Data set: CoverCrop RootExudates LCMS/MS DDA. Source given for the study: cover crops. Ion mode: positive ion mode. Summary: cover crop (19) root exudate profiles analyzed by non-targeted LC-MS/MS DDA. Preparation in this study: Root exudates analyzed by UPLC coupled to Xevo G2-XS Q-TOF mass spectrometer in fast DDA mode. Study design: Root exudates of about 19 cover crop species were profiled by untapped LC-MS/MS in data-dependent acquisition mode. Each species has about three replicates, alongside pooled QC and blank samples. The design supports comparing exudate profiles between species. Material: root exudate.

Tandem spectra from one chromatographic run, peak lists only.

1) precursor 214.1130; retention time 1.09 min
intermediate at m/z 55.0535 57.0360 83.0947 84.0432 86.0640 98.0973 178.1312 196.1326.
dominant at m/z 72.0458 83.0876 85.0277 85.0350 114.0555 132.0662.

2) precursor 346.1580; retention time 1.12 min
minor at m/z 81.0778 141.0307 154.9654 248.0829 298.0697.
intermediate at m/z 93.0753 114.0620 185.0364 196.1443 215.1489.
dominant at m/z 214.1441.

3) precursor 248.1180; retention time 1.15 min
intermediate at m/z 81.0700 98.0962 98.1086 99.1039 110.1011 122.0948 140.1080 170.1175 194.1165 194.1266 213.1270 230.1470.
dominant at m/z 212.1306 230.1369.

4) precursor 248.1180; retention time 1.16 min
intermediate at m/z 75.9889 81.0670 81.0710 98.0946 107.0510 114.0568 116.1110 132.0680 140.1012 194.1247 230.1507.
dominant at m/z 140.1099 212.1237 212.1336.

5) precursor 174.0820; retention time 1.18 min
intermediate at m/z 70.0707 79.0635 80.0578 82.0736 84.0032 114.0588 128.0477 128.0673 130.0632 131.0743 146.0609.
dominant at m/z 79.0540 81.0714 110.0978.

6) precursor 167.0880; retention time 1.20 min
intermediate at m/z 80.9472 95.0616 107.0603 108.0707 120.0669 121.0730 134.0907 136.1555.
dominant at m/z 84.9602 135.0937 136.0986 137.1082 149.1073 149.1159.

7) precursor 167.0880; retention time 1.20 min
intermediate at m/z 95.0648 107.0568 109.0798 125.0688 133.0847 134.0926 135.1009 137.1188.
dominant at m/z 84.9599 107.0641 135.0918 136.0970 149.1043 149.1120.

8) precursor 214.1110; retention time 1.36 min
intermediate at m/z 55.0545 72.0516 81.0774 97.0286 98.0969 133.1040 140.1077.
dominant at m/z 72.0439 83.0859 85.0264 85.0321 114.0557 132.0596 132.0699.

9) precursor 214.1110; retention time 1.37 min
intermediate at m/z 72.0391 79.0576 93.9018 114.0615 115.0411 186.1414.
dominant at m/z 72.0463 83.0878 85.0289 85.0357 98.1005 114.0559 132.0606 132.0690.

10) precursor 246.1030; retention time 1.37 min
intermediate at m/z 84.0883 98.0931 114.0537 150.1393 210.1587.
dominant at m/z 87.0301 87.0401 98.1000 122.0997 128.1096 131.0574 182.1156 200.1261 200.1354.

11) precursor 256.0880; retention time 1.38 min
intermediate at m/z 72.0367 79.0485 91.0587 97.0154 97.0813 107.0561 112.9691 132.0610 137.0352 142.1285 153.0932 157.0675.
dominant at m/z 107.0480 132.0670.

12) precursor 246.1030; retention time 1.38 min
intermediate at m/z 85.0279 86.0954 108.0464 108.0862 116.1152 118.0519 128.1095 144.0718 182.1167.
dominant at m/z 87.0337 114.0566 131.0586 200.1299 201.1369.
